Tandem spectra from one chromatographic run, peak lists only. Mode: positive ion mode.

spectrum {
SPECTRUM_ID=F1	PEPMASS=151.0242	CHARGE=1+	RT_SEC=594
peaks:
> 81.070/39
> 95.086/49
> 105.070/29
> 109.065/65
> 124.002/28
> 128.019/40
> 151.025/100
}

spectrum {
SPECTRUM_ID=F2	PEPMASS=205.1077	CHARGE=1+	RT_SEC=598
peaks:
> 137.009/5
> 153.003/17
> 155.019/24
> 171.014/100
> 179.056/2
> 197.066/22
}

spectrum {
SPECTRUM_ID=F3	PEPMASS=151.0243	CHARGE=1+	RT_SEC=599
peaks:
> 81.071/64
> 95.086/75
> 100.025/68
> 105.070/83
> 107.086/47
> 109.065/60
> 123.081/59
> 128.019/100
> 146.030/67
> 151.024/93
}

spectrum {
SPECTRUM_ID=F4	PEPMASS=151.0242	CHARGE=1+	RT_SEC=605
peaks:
> 81.070/32
> 95.086/61
> 108.030/33
> 109.065/64
> 117.136/24
> 128.019/53
> 137.029/29
> 151.024/100
}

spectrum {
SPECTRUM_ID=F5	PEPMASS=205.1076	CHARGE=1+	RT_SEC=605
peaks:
> 137.008/5
> 153.003/18
> 155.019/23
> 171.014/100
> 179.055/2
> 181.071/2
> 197.066/20
}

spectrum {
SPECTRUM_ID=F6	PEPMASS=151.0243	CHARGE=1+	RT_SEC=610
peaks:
> 61.925/35
> 81.070/55
> 95.086/75
> 100.024/56
> 109.065/77
> 109.102/45
> 128.019/55
> 151.024/100
}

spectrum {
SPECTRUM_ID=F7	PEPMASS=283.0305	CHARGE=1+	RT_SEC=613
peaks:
> 63.994/3
> 90.010/4
> 121.059/4
> 219.915/5
> 266.999/9
> 268.978/100
}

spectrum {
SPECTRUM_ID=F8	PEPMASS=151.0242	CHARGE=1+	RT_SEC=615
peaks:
> 51.921/21
> 67.055/25
> 81.070/39
> 95.050/25
> 95.086/23
> 100.025/35
> 105.070/33
> 109.065/25
> 109.102/39
> 128.019/32
> 146.030/26
> 151.024/100
}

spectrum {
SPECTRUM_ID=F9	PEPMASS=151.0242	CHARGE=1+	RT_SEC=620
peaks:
> 71.902/26
> 81.070/38
> 95.086/43
> 118.078/31
> 128.020/59
> 151.024/100
}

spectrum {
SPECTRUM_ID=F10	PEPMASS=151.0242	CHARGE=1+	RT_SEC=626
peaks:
> 81.070/31
> 107.087/27
> 109.065/26
> 128.019/42
> 133.102/33
> 146.029/26
> 148.929/26
> 151.024/100
}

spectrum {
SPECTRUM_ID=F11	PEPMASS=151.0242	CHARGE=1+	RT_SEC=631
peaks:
> 61.933/22
> 67.055/30
> 68.983/22
> 81.071/40
> 95.086/35
> 100.025/28
> 105.070/27
> 109.066/33
> 123.081/33
> 125.138/21
> 128.019/50
> 143.004/19
> 146.030/30
> 151.025/100
}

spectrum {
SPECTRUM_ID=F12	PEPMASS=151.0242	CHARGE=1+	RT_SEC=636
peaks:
> 81.070/28
> 95.086/47
> 105.004/25
> 105.071/23
> 109.065/30
> 117.031/23
> 128.019/37
> 151.025/100
}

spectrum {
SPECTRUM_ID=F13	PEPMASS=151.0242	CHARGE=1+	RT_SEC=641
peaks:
> 81.070/28
> 95.050/28
> 95.086/33
> 109.101/35
> 123.080/24
> 128.019/37
> 132.880/20
> 139.102/24
> 151.025/100
}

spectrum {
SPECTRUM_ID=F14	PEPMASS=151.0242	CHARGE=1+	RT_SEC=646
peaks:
> 82.889/27
> 95.086/59
> 98.108/26
> 100.024/32
> 105.070/40
> 109.065/46
> 109.101/39
> 123.081/40
> 123.092/24
> 128.019/60
> 133.101/30
> 151.024/100
}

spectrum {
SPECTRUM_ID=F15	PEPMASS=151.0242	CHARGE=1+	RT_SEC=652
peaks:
> 81.070/65
> 95.086/97
> 106.047/42
> 107.085/55
> 109.102/80
> 123.080/63
> 128.019/65
> 146.029/59
> 151.024/100
}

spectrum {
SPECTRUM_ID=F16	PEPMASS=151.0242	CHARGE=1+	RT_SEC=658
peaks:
> 67.055/70
> 81.070/40
> 93.070/38
> 95.086/88
> 105.070/43
> 109.065/68
> 109.102/53
> 151.024/100
}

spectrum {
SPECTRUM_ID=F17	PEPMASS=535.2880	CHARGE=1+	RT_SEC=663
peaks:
> 390.112/10
> 413.129/16
> 506.449/7
> 535.289/100
}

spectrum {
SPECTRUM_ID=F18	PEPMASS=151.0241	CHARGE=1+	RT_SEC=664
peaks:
> 68.935/39
> 81.071/55
> 86.963/33
> 95.086/72
> 105.070/80
> 109.065/53
> 123.081/45
> 128.019/94
> 151.024/100
}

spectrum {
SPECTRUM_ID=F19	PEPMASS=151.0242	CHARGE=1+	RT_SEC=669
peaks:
> 81.070/63
> 93.070/35
> 95.086/62
> 100.025/34
> 109.065/82
> 123.080/48
> 128.019/75
> 141.028/33
> 151.024/100
}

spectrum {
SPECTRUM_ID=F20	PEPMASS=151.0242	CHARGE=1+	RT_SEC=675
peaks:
> 57.961/27
> 81.070/42
> 94.960/27
> 95.086/55
> 105.070/36
> 109.065/29
> 109.102/43
> 118.035/26
> 123.080/26
> 123.117/31
> 128.020/34
> 151.024/100
}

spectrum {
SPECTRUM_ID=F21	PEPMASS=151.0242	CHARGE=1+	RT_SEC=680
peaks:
> 81.071/40
> 95.049/48
> 95.086/73
> 100.025/53
> 105.070/57
> 107.973/31
> 109.065/44
> 109.102/49
> 123.080/55
> 128.019/100
> 147.900/32
> 151.024/76
}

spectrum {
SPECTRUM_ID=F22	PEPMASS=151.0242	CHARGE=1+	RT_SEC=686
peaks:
> 81.070/50
> 82.117/34
> 86.117/36
> 91.055/34
> 95.086/80
> 100.025/61
> 105.071/46
> 109.101/62
> 123.080/61
> 128.020/92
> 146.030/37
> 151.024/100
}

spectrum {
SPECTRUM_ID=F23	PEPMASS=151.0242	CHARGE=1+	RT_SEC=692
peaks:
> 59.002/36
> 67.055/43
> 81.071/50
> 82.091/28
> 95.086/87
> 109.065/54
> 123.080/35
> 128.020/71
> 133.101/38
> 151.024/100
}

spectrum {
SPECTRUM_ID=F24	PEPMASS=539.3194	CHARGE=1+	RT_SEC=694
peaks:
> 141.062/5
> 150.983/4
> 159.098/6
> 216.908/27
> 303.335/11
> 539.319/100
}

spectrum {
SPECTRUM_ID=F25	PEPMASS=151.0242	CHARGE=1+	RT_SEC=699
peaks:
> 67.055/43
> 81.071/64
> 95.086/100
> 105.004/32
> 105.070/37
> 109.065/75
> 109.101/61
> 128.019/79
> 133.101/31
> 151.025/89
}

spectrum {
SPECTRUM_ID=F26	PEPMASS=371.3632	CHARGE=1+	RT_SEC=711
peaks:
> 57.071/11
> 59.910/3
> 73.047/34
> 74.097/100
> 91.058/61
> 101.059/3
> 111.044/4
> 129.054/4
> 219.243/7
> 219.267/7
> 233.279/3
> 256.852/3
> 268.977/6
> 285.010/42
> 299.062/5
> 303.019/4
> 355.071/5
}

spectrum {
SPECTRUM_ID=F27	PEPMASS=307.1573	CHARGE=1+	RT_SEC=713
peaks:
> 89.899/6
> 90.977/6
> 109.101/6
> 196.976/7
> 197.012/27
> 198.991/14
> 210.991/6
> 213.006/45
> 214.985/54
> 225.043/14
> 229.002/100
> 232.996/19
> 233.046/7
> 239.058/10
> 241.036/15
> 247.011/21
> 255.054/11
> 257.032/22
> 267.091/8
> 307.158/8
}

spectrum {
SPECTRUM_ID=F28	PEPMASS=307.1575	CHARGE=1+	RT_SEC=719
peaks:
> 67.055/4
> 81.071/6
> 95.086/5
> 196.976/6
> 197.011/28
> 198.991/20
> 213.006/42
> 214.986/55
> 221.973/10
> 225.043/13
> 229.001/100
> 229.027/6
> 230.980/9
> 232.996/16
> 239.059/17
> 241.037/15
> 247.013/22
> 255.053/18
> 257.033/21
> 267.090/6
> 289.110/7
> 307.157/11
}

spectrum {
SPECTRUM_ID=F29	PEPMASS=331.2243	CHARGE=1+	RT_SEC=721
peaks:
> 57.071/8
> 167.951/7
> 209.896/6
> 303.330/9
> 331.223/100
}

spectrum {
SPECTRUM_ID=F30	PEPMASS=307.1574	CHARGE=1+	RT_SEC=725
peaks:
> 90.977/5
> 137.035/4
> 145.175/4
> 194.996/5
> 197.011/28
> 198.991/22
> 210.991/6
> 213.007/41
> 214.986/60
> 225.043/16
> 229.001/100
> 230.980/8
> 232.997/16
> 239.059/10
> 241.039/18
> 247.012/30
> 248.990/6
> 255.052/14
> 257.032/20
> 289.107/4
> 307.157/13
}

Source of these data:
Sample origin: Nodularia sphaerocarpa PCC 7804
Instrument: Q Exactive HF
Extract: methanol-water (4:1)
Method: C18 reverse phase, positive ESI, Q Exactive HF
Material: cell pellet
Study: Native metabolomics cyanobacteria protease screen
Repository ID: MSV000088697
